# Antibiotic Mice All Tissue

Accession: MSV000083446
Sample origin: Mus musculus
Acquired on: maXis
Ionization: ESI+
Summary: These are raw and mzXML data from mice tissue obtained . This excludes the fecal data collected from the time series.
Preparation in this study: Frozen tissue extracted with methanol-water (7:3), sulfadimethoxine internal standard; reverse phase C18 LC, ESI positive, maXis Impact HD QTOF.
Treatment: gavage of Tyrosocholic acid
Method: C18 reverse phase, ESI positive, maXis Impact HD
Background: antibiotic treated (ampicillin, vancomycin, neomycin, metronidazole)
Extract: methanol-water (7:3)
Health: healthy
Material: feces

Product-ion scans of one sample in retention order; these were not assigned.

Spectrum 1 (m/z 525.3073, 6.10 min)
Mass	rel. int.
109.0999	7
110.0733	4
150.0566	4
166.0799	4
174.0720	5
184.0749	100
185.0758	14
195.0141	6
199.1836	7
200.1405	4
201.0976	5
229.1526	5
231.2150	5
235.0948	5
244.1501	4
247.0786	5
251.1714	4
269.1646	30
273.1683	5
297.1659	6
306.1412	5
310.2750	4
324.1706	4
334.2499	5
350.2273	4
374.1921	5

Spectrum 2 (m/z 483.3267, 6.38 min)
Mass	rel. int.
86.0952	4
104.1070	15
105.1078	2
120.0841	3
121.0930	2
124.9967	6
129.0734	2
147.0803	2
147.1197	2
151.0764	2
162.1137	2
184.0716	100
185.0542	4
185.0795	10
209.1637	2
235.2242	2
258.1022	2
299.2570	3
308.2390	2
308.2922	17
309.2939	8
312.1738	2
339.2720	2
428.2562	2

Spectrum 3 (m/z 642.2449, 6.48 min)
Mass	rel. int.
104.1057	7
145.1018	5
151.0748	100
152.0729	7
153.0844	6
154.9375	5
165.0921	12
165.1255	6
167.0757	5
175.0728	17
189.1247	8
199.0217	8
228.0181	7
246.9158	5
288.9705	7
290.9676	5
291.0834	10
293.2844	7
305.9830	6
323.9939	6
365.1598	5
367.3287	5
381.3171	6
413.3499	11
431.3462	10
496.3509	7
503.3368	6
624.2246	5

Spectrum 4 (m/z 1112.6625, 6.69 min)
Mass	rel. int.
104.1070	8
159.0271	2
184.0726	3
341.2206	2
475.3244	2
478.3373	4
496.3397	100
497.3463	20
498.3484	9
502.3711	2
518.3190	28
618.2294	2
631.3453	2
1101.1757	2

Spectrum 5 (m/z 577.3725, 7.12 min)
Mass	rel. int.
97.1006	7
137.0593	100
138.0616	9
141.0184	8
151.1508	7
161.0609	24
162.0607	6
163.0763	9
175.0782	6
175.1467	7
177.0493	5
177.0902	74
178.0916	9
191.1057	23
192.1048	9
203.0693	26
205.1190	13
215.0723	6
215.1046	5
233.0812	16
255.2053	7
259.0587	5
277.0653	12
278.0723	7
279.0807	13
295.0829	5
385.3547	7
466.3498	10

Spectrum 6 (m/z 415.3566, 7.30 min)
Mass	rel. int.
91.0400	3
91.0581	3
96.0780	3
111.1158	5
114.0542	3
123.0794	7
123.1167	4
124.0833	3
129.0660	4
148.0859	5
151.0456	5
151.0750	100
152.0844	13
152.9635	3
165.0920	4
175.1074	3
177.0912	14
178.0859	3
185.1283	4
191.1045	30
205.1228	15
206.1317	4
209.0876	3
319.1664	4

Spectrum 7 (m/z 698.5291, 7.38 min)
Mass	rel. int.
147.0478	3
160.0490	3
184.0755	6
197.0208	3
213.1299	3
251.1841	3
306.2805	4
307.2711	3
346.2206	3
346.2726	100
347.2221	13
347.2722	16
348.2321	8
349.2357	3
375.2467	22
376.2505	7
406.2959	3
532.3640	3
554.4238	3

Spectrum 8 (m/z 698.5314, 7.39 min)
Mass	rel. int.
95.0882	5
133.0888	4
147.0434	5
151.0774	4
189.1157	4
191.0989	5
251.2018	6
293.2603	4
306.2812	7
319.2203	4
327.2628	4
333.1623	3
344.0469	3
345.1828	4
346.2123	4
346.2719	100
347.2200	24
347.2678	27
349.2303	4
375.2508	29
376.2524	10
552.3786	4
554.4427	5

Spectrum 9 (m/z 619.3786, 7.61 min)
Mass	rel. int.
109.1038	8
113.0610	7
123.1162	7
125.9922	10
135.1140	7
137.1305	7
141.0154	6
165.0886	32
213.1199	6
270.9916	8
287.9497	7
289.9400	13
323.1169	6
349.9639	8
351.9617	14
376.1945	7
393.9664	28
411.9794	11
413.9758	11
415.9751	8
443.3334	7
455.9842	15
475.9937	18
477.9857	37
478.9778	7
540.0103	100
541.0035	18
558.0195	17

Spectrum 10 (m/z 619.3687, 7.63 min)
Mass	rel. int.
91.0553	8
129.0653	6
133.0947	10
147.0764	7
155.0838	7
165.0910	48
202.1199	6
209.0614	6
218.2053	6
232.9548	8
247.1970	7
309.9237	6
311.9475	6
331.9599	15
351.9645	13
393.9729	27
413.9772	9
415.9662	20
443.3019	12
443.3562	6
444.3356	9
455.9894	24
457.9797	8
475.9887	17
477.9970	32
540.0053	100
541.0131	12
558.0168	24

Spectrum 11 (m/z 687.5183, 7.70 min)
Mass	rel. int.
107.9960	3
133.1035	4
184.0522	4
218.1978	3
225.1280	5
310.1805	4
332.0764	4
332.0959	6
333.1474	6
333.2387	100
334.2435	14
377.2654	42
378.2804	6
379.2682	7
589.3568	4

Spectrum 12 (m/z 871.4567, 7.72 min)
Mass	rel. int.
147.0492	6
147.1184	5
162.9073	22
168.1135	5
199.1391	5
201.1616	8
213.1327	6
261.2176	6
339.2994	6
377.2644	100
378.1321	7
378.2678	31
379.2709	8
387.2545	5
503.3555	5

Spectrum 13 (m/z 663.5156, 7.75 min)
Mass	rel. int.
98.0698	3
161.0971	2
166.0091	3
197.1315	3
221.0741	3
229.1594	2
266.1937	2
269.2215	3
309.2364	51
310.2441	10
312.1309	2
377.2662	100
378.2671	22
379.2776	5
446.2729	2

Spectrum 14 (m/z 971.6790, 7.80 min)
Mass	rel. int.
146.9141	5
187.1330	5
199.0216	100
200.0214	6
377.2684	42
378.2672	18
422.3354	5
451.3127	5
459.3853	9
460.3935	5
576.9879	6
614.4141	7
617.3932	52
618.3362	5
618.4094	24
619.3545	6

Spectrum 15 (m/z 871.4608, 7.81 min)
Mass	rel. int.
104.1046	6
153.0562	4
162.9068	16
292.1480	4
311.1858	8
321.1431	4
333.2633	4
377.2157	6
377.2650	100
378.2686	13
379.2671	4
392.2781	4
399.9653	4
509.2585	3
516.2236	4
627.3927	4

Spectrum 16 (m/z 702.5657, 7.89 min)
Mass	rel. int.
133.0884	5
135.1159	7
137.0606	6
143.0479	6
149.1110	6
180.0701	5
184.0718	16
270.0734	5
308.2940	5
321.1876	4
347.1787	5
347.2551	5
348.2863	100
349.2942	15
351.1717	4
364.2896	5
377.2692	35
378.2677	8
410.2873	5
494.8512	5
531.3447	5
621.3246	5
623.3688	7
638.4684	5

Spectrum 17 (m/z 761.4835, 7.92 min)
Mass	rel. int.
89.0564	6
103.0705	6
136.0697	8
147.1058	7
184.0752	25
187.1073	11
217.1209	6
261.1581	10
340.8379	8
661.4589	6
666.3324	5
713.7197	6
719.4288	7
758.4774	6
761.4836	100

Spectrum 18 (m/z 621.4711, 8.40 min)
Mass	rel. int.
125.9901	6
270.0061	5
270.9841	6
291.9375	5
307.2281	15
308.2228	6
311.9334	6
331.9522	7
333.9375	6
337.2354	93
338.2354	20
351.9557	6
373.9619	7
393.9665	20
395.9618	6
396.9785	7
413.9850	13
415.9690	14
455.9853	25
475.9765	15
477.9392	6
477.9907	36
539.8901	8
540.0123	74
541.0126	16
558.0167	32
559.0214	8
621.4740	100

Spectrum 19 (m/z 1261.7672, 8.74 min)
Mass	rel. int.
186.0712	8
204.0840	18
366.1381	100
367.1063	3
367.1396	23
368.1409	5
1261.7639	3

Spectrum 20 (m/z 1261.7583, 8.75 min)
Mass	rel. int.
95.0869	3
186.0762	4
204.0881	28
335.2271	3
366.1371	100
367.1392	11
368.1422	3
572.5331	4
599.3862	3
962.8578	3

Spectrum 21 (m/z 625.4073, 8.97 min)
Mass	rel. int.
99.9928	4
141.0880	3
151.0795	5
184.0722	4
210.9076	3
212.9169	3
274.9284	4
279.2485	4
291.9362	5
297.2245	3
374.0204	4
393.9599	6
415.9856	3
475.9960	8
477.9708	7
540.0020	20
542.0054	5
558.0156	4
622.0339	100
623.0290	33

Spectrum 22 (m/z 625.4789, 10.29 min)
Mass	rel. int.
107.0863	4
113.0597	4
203.1324	4
204.9876	4
269.9424	4
290.9069	6
291.9379	5
332.2312	6
336.9520	4
349.9655	4
383.2868	5
393.9694	6
455.9879	8
457.9914	4
475.9961	6
477.9870	15
478.9973	5
540.0067	18
541.0159	8
558.0148	11
587.3458	4
622.0308	100
623.0366	33

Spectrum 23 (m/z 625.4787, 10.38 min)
Mass	rel. int.
144.0042	3
149.0961	3
167.9975	3
207.9848	4
247.9302	3
248.9775	3
269.9326	3
290.9190	3
309.9545	4
330.2094	3
351.9547	4
353.9537	4
393.9729	4
398.9644	3
415.9668	3
416.9794	3
430.9992	3
457.9759	3
458.0234	3
477.0057	3
477.9914	7
540.0129	12
541.0158	7
558.0126	4
622.0280	100
623.0309	39

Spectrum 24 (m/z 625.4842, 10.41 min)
Mass	rel. int.
107.0893	3
257.1850	3
269.9359	4
290.9218	3
301.0423	3
334.9257	3
352.9460	4
393.9370	4
393.9794	4
413.9733	4
438.0321	4
477.9897	6
480.3271	3
540.0037	7
540.9904	4
558.0157	4
559.0352	3
621.9788	11
622.0291	100
622.9756	4
623.0369	32
625.4751	4

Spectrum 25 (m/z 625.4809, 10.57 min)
Mass	rel. int.
189.1266	7
195.1230	4
253.1640	5
268.9862	5
269.9459	4
274.9458	5
287.9447	4
292.9261	4
293.1150	6
413.9062	4
477.9750	6
540.0063	10
541.0093	5
558.0250	11
559.0063	5
621.9240	4
622.0285	100
623.0301	41
623.4682	5
625.4781	10

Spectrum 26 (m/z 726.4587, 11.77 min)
Mass	rel. int.
98.0566	1
216.9183	2
313.2035	1
495.2727	1
520.0181	1
551.0521	1
552.3340	1
581.9388	2
607.3797	1
685.2164	2
685.2593	2
685.4363	100
686.2994	2
686.4391	40
687.4468	10
688.4377	1
